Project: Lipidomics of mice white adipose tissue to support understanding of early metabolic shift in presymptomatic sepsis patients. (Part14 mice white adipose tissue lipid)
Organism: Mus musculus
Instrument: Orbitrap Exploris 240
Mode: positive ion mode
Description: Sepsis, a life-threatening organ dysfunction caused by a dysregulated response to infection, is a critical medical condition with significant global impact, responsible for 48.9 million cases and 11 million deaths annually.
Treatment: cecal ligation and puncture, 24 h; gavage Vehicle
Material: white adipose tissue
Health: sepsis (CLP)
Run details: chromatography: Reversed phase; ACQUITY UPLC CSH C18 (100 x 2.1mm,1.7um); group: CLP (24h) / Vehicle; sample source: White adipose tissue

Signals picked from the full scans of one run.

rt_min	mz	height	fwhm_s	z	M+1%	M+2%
13.29	385.274	5.1e6	3	1	30	-
13.29	647.501	2.2e6	3	1	45	-
13.29	509.493	1.5e6	5	-	-	-
13.29	582.582	1.0e6	5	-	-	-
13.29	240.269	1.0e6	3	-	-	-
13.30	706.598	6.3e6	4	1	48	-
13.30	503.446	4.5e6	4	1	28	-
13.30	762.661	2.8e6	4	1	49	-
13.30	708.556	2.0e6	4	1	48	-
13.30	776.616	1.7e6	5	1	58	-
13.30	711.554	1.6e6	5	-	-	-
13.30	625.519	1.3e6	3	-	-	-
13.30	810.598	1.1e6	8	-	-	-
13.30	759.561	8.4e5	5	-	-	-
13.30	825.106	7.7e5	10	-	-	-
13.30	890.655	7.2e5	6	-	-	-
13.31	519.477	6.5e6	4	1	41	-
13.31	638.572	5.5e6	5	1	40	-
13.31	617.455	4.5e6	5	1	46	-
13.31	579.498	1.7e6	5	1	39	-
13.31	777.681	1.1e6	6	-	-	-
13.31	751.665	9.8e5	12	-	-	-
13.31	812.349	8.3e5	4	-	-	-
13.31	389.305	7.8e5	3	-	-	-
13.31	812.601	7.7e5	6	-	-	-
13.32	651.575	4.3e6	8	-	-	-
13.32	618.547	2.3e6	3	1	41	-
13.32	556.494	1.4e6	3	-	-	-
13.32	1205.986	1.4e6	3	1	69	-
13.32	790.469	1.2e6	5	-	-	-
13.32	299.222	1.0e6	3	-	-	-
13.32	777.461	9.9e5	5	-	-	-
13.32	1250.283	8.9e5	20	-	-	-
13.32	693.578	7.3e5	6	-	-	-
13.32	689.512	7.1e5	3	-	-	-
13.33	694.598	5.0e6	4	1	45	-
13.33	684.556	4.4e6	6	1	47	-
13.33	673.480	4.1e6	4	1	44	29
13.33	764.677	3.7e6	4	1	63	15
13.33	605.514	3.0e6	6	1	48	-
